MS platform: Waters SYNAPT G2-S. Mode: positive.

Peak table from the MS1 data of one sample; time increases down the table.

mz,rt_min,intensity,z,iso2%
157.169,8.35,6.8e2,-,-
137.047,8.35,5.2e2,-,-
140.144,8.35,5.1e2,-,-
164.091,8.35,4.4e2,-,-
168.069,8.35,4.2e2,-,-
297.216,8.35,4.1e2,-,-
342.019,8.35,3.7e2,-,-
210.158,8.35,3.3e2,-,-
383.115,8.41,1.1e3,-,-
187.080,8.41,1.1e3,-,-
263.061,8.41,7.1e2,-,-
186.076,8.41,5.7e2,-,-
357.072,8.41,3.1e2,-,-
136.062,8.49,6.6e2,-,-
458.473,8.49,6.1e2,-,-
191.055,8.49,5.8e2,-,-
326.964,8.54,3.8e2,-,-
158.129,8.62,8.9e2,-,-
207.032,8.62,4.5e2,-,-
395.165,8.68,8.3e2,-,-
375.097,8.68,7.5e2,-,-
457.270,8.68,6.1e2,-,-
497.234,8.68,5.2e2,-,-
225.160,8.68,4.2e2,-,-
550.675,8.74,1.2e3,-,-
201.116,8.74,1.2e3,-,-
799.244,8.74,9.6e2,-,-
330.817,8.74,9.0e2,-,-
453.208,8.74,8.1e2,-,-
444.684,8.74,7.4e2,-,-
736.591,8.74,6.2e2,-,-
526.627,8.74,5.7e2,-,-
631.113,8.74,5.4e2,-,-
512.658,8.74,4.8e2,-,-
688.584,8.74,4.7e2,-,-
452.755,8.74,2.7e2,-,-
331.150,8.74,2.6e2,-,-
412.763,8.82,1.1e3,-,-
690.560,8.82,1.1e3,-,-
554.652,8.82,1.1e3,-,-
730.522,8.82,9.6e2,-,-
409.183,8.82,9.5e2,-,-
129.028,8.82,9.3e2,-,-
654.609,8.82,9.0e2,-,-
468.729,8.82,8.8e2,-,-
117.055,8.82,8.5e2,-,-
574.636,8.82,8.4e2,-,-
438.722,8.82,8.1e2,-,-
492.693,8.82,7.5e2,-,-
136.941,8.82,7.2e2,-,-
792.513,8.82,7.0e2,-,-
162.900,8.82,6.7e2,-,-
396.786,8.82,6.6e2,-,-
628.578,8.82,6.5e2,-,-
606.642,8.82,6.5e2,-,-
456.696,8.82,6.1e2,-,-
594.607,8.82,5.9e2,-,-
414.762,8.82,5.6e2,-,-
828.490,8.82,5.3e2,-,-
374.750,8.82,5.1e2,-,-
576.637,8.82,4.3e2,-,-
300.811,8.82,4.2e2,-,-
356.777,8.82,3.8e2,-,-
584.593,8.82,3.5e2,-,-
731.128,8.82,2.5e2,-,-
487.507,8.82,2.4e2,-,-
298.813,8.88,1.1e3,-,-
354.780,8.88,1.1e3,-,-
752.568,8.88,1.0e3,-,-
289.140,8.88,9.6e2,-,-
690.575,8.88,9.4e2,-,-
790.527,8.88,9.3e2,-,-
528.627,8.88,8.8e2,-,-
692.565,8.88,8.5e2,-,-
728.529,8.88,7.8e2,-,-
552.672,8.88,7.7e2,-,-
347.184,8.88,7.6e2,-,-
526.634,8.88,7.0e2,-,-
550.628,8.88,6.9e2,-,-
446.684,8.88,6.3e2,-,-
156.042,8.88,6.2e2,-,-
527.243,8.88,6.2e2,-,-
514.698,8.88,5.6e2,-,-
551.633,8.88,5.3e2,-,-
534.700,8.88,5.2e2,-,-
666.542,8.88,5.1e2,-,-
646.578,8.88,5.0e2,-,-
553.650,8.88,4.6e2,-,-
390.715,8.88,4.5e2,-,-
541.261,8.88,4.2e2,-,-
754.572,8.88,3.7e2,-,-
114.092,8.96,7.2e2,-,-
348.327,8.96,5.8e2,-,-
712.550,8.96,5.8e2,-,-
588.601,8.96,5.6e2,-,-
533.339,8.96,4.4e2,-,-
585.283,8.96,4.4e2,-,-
530.626,8.96,2.7e2,-,-
688.195,9.02,1.2e3,-,-
326.377,9.02,8.7e2,-,-
